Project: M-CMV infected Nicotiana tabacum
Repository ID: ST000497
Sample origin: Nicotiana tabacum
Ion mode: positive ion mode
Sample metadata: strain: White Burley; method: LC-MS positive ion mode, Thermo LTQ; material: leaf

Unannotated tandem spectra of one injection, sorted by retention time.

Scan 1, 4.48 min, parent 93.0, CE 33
59.9 18
60.8 463
74.9 13
78.9 10
92.9 999

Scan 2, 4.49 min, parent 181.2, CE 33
132.0 72
133.0 665
134.0 999
135.0 260
136.1 21
149.1 49
161.1 27
162.0 69
162.9 239
164.1 31

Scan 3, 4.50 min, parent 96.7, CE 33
95.8 999
96.9 552

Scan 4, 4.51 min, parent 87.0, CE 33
68.9 12
87.0 999

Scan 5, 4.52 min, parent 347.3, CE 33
328.7 32
329.5 256
330.3 999

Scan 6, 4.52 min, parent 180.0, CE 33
131.9 285
133.0 924
134.0 473
135.1 50
146.9 35
147.9 71
151.1 78
152.0 42
161.1 118
162.1 145
163.0 999
180.2 25

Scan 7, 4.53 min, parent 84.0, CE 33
54.9 1
83.8 999

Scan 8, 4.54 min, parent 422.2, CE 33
387.4 999
404.0 39
405.0 481

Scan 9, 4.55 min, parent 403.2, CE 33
190.2 195
191.2 31
208.0 49
216.1 87
233.2 47
234.2 666
235.1 58
312.7 25
313.3 164
314.3 37
339.3 53
356.3 80
357.3 662
358.3 170
359.3 288
360.3 41
384.4 174
385.2 999
386.3 203

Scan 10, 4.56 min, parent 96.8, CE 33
69.1 5
96.9 999

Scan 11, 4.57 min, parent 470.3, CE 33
453.4 999

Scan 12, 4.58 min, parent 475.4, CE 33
214.3 31
229.2 30
237.0 28
239.3 39
266.2 27
277.4 44
283.4 55
287.2 59
311.0 60
325.0 28
326.2 43
331.1 70
347.1 511
358.2 27
384.6 40
386.1 53
396.2 73
398.1 50
399.1 54
406.5 41
408.5 27
421.3 65
427.7 47
428.4 34
429.4 128
431.3 579
432.1 44
439.5 125
442.6 69
444.3 64
445.2 33
451.3 80
456.3 165
457.5 999
458.4 209
465.6 80

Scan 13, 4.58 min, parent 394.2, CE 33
191.2 113
209.2 892
377.1 999

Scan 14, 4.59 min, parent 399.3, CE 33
127.1 56
183.1 51
198.0 150
212.4 101
238.9 118
254.1 72
255.2 86
256.3 143
267.3 62
270.2 70
272.4 92
281.2 61
293.2 203
309.2 221
310.2 48
324.6 45
329.9 45
331.1 76
337.2 51
338.2 85
339.3 385
340.5 77
352.5 71
353.4 227
354.3 78
355.2 108
356.3 46
363.0 281
364.1 78
366.2 160
367.1 120
380.4 493
381.2 999
382.1 261
383.3 54
385.4 53

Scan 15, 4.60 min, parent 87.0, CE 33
68.9 11
69.9 6
86.9 999

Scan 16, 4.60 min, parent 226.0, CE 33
209.1 999

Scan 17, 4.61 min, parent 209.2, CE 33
133.0 300
134.0 999
135.0 657
136.0 90

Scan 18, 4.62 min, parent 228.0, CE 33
210.1 999
211.1 27

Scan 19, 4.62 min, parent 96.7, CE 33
69.1 6
97.0 999

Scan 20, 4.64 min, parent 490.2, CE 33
473.3 999

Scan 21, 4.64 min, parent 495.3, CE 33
227.1 62
255.4 251
256.2 95
281.1 69
315.4 50
318.4 76
327.3 999
328.3 248
329.4 127
338.6 56
344.6 91
345.5 80
361.4 87
403.7 49
418.3 52
420.4 321
421.4 260
425.8 102
434.3 51
438.2 114
446.1 51
448.1 165
449.4 240
451.6 136
452.5 143
459.4 679
460.4 72
462.5 131
475.7 67
476.6 588
477.4 791
478.4 108
479.9 69
483.3 56
485.1 67
495.6 50

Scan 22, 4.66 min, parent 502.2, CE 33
145.0 21
157.1 21
159.2 21
163.2 22
173.1 41
175.0 22
185.1 34
187.1 24
189.2 31
191.2 42
199.2 42
203.3 56
207.1 24
213.2 72
221.2 36
227.2 46
229.2 51
231.3 27
243.4 30
259.2 121
269.2 882
287.3 999
304.1 40
305.1 46
395.3 35
413.3 69
431.4 159
449.3 552
466.2 26
467.1 36
483.6 75
484.2 191

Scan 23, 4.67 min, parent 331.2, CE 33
122.0 77
161.1 20
162.8 27
194.1 20
252.8 38
255.1 23
257.2 85
263.0 24
265.1 25
267.2 33
268.2 44
284.5 48
285.3 131
286.2 26
287.2 41
294.2 40
295.1 164
298.0 79
299.1 62
300.5 34
301.3 34
303.2 50
312.3 238
313.3 999
314.2 859

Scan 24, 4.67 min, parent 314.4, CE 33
132.9 59
134.0 386
135.1 563
136.0 26
191.2 51
192.1 999
193.0 448
194.1 86
282.3 32

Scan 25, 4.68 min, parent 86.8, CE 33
68.9 8
86.8 999

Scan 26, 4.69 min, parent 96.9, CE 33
95.9 999
96.9 741

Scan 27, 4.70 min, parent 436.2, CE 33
401.3 999
419.1 189

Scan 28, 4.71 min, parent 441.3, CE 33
163.1 95
197.1 641
198.2 50
211.0 920
212.0 71
225.4 21
231.1 30
245.2 31
253.1 868
254.2 63
267.2 999
268.3 114
285.2 50
357.4 20
367.3 28
373.3 22
385.2 77
395.3 22
397.5 23
405.4 27
408.1 39
409.0 44
422.3 85
423.3 371
424.3 69

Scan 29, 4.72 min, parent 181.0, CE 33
132.0 68
133.1 697
134.0 999
135.0 186
149.0 52
161.0 31
162.1 97
162.9 416
164.1 23

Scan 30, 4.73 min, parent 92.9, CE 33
60.0 18
60.9 508
73.8 23
74.9 12
80.8 15
92.9 999

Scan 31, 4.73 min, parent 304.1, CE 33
113.0 132
199.0 170
267.3 24
285.3 84
286.8 999

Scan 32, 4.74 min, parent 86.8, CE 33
69.0 8
86.9 999

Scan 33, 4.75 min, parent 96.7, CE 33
95.8 999
96.9 505

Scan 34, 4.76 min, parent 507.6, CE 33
203.0 176
309.3 68
327.3 999
328.4 201
329.4 299
330.4 40
460.5 192
461.5 146
471.3 97
472.5 32
489.4 263
490.6 64

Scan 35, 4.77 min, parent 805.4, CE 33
325.2 21
490.5 22
611.4 689
643.4 921
771.7 21
773.5 999

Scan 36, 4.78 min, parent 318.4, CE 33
256.2 999
257.3 169
300.3 104
301.4 21

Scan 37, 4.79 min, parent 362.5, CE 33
256.3 284
257.3 51
300.4 999
301.4 199
344.4 70

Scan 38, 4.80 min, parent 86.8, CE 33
69.0 12
86.9 999

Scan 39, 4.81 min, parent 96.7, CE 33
95.9 999
96.9 475

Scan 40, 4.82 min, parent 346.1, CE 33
155.1 27
172.9 100
195.1 154
213.0 999
235.3 27
257.4 23
275.1 557
293.2 652
310.4 61
311.2 363
